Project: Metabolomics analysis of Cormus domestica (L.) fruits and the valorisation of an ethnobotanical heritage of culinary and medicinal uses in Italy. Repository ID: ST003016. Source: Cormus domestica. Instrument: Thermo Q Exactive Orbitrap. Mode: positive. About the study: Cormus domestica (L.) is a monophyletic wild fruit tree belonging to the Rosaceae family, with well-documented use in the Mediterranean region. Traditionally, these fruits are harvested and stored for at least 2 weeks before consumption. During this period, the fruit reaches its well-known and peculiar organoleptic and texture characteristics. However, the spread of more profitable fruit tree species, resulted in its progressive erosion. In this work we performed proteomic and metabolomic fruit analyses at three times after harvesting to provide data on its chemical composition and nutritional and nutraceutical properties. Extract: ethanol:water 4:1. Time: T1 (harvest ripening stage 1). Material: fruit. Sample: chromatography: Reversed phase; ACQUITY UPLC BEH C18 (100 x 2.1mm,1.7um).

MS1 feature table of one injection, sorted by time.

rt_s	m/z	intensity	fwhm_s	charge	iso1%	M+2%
784	190.0384	1.3e6	11	-	-	-
784	267.0386	1.2e6	11	-	-	-
784	195.0174	1.2e6	10	-	-	-
784	209.0330	1.2e6	11	-	-	-
784	659.5576	9.9e5	3	-	-	-
784	88.9523	1.2e6	13	-	-	-
785	450.3571	2.0e6	57	-	-	-
785	174.9672	1.1e6	4	-	-	-
785	138.9892	9.6e5	14	-	-	-
785	633.4848	6.8e6	3	1	45	-
785	306.9319	4.0e6	8	-	-	-
785	191.0224	1.7e6	15	-	-	-
785	679.4817	1.6e6	3	1	48	-
785	317.2417	1.6e6	2	-	-	-
785	117.9819	1.5e6	15	-	-	-
785	279.9104	1.3e6	7	-	-	-
785	208.0111	1.1e6	14	-	-	-
785	577.5184	1.1e6	3	-	-	-
785	135.9996	1.0e6	12	-	-	-
785	129.9795	8.1e6	15	-	-	-
785	117.9890	7.5e6	14	-	-	-
785	274.9057	7.3e6	9	-	-	-
785	88.9908	5.7e6	15	-	-	-
785	205.9874	3.7e6	13	-	-	-
785	612.5556	3.0e6	3	1	40	-
785	116.9901	2.1e6	5	-	-	-
785	896.7173	1.7e6	14	-	-	-
785	208.9396	1.7e6	11	-	-	-
785	256.8943	1.5e6	8	-	-	-
785	235.0849	1.4e6	12	-	-	-
785	131.0013	1.3e6	13	-	-	-
785	210.9364	1.1e6	9	-	-	-
785	290.9177	1.0e6	7	-	-	-
785	202.9702	4.0e6	11	1	17	-
785	335.9034	1.6e6	6	-	-	-
785	159.0156	1.1e6	9	-	-	-
786	200.9733	7.1e6	11	-	-	-
786	205.0048	4.9e6	10	-	-	-
786	98.9594	4.5e6	11	-	-	-
786	178.9746	3.8e6	11	-	-	-
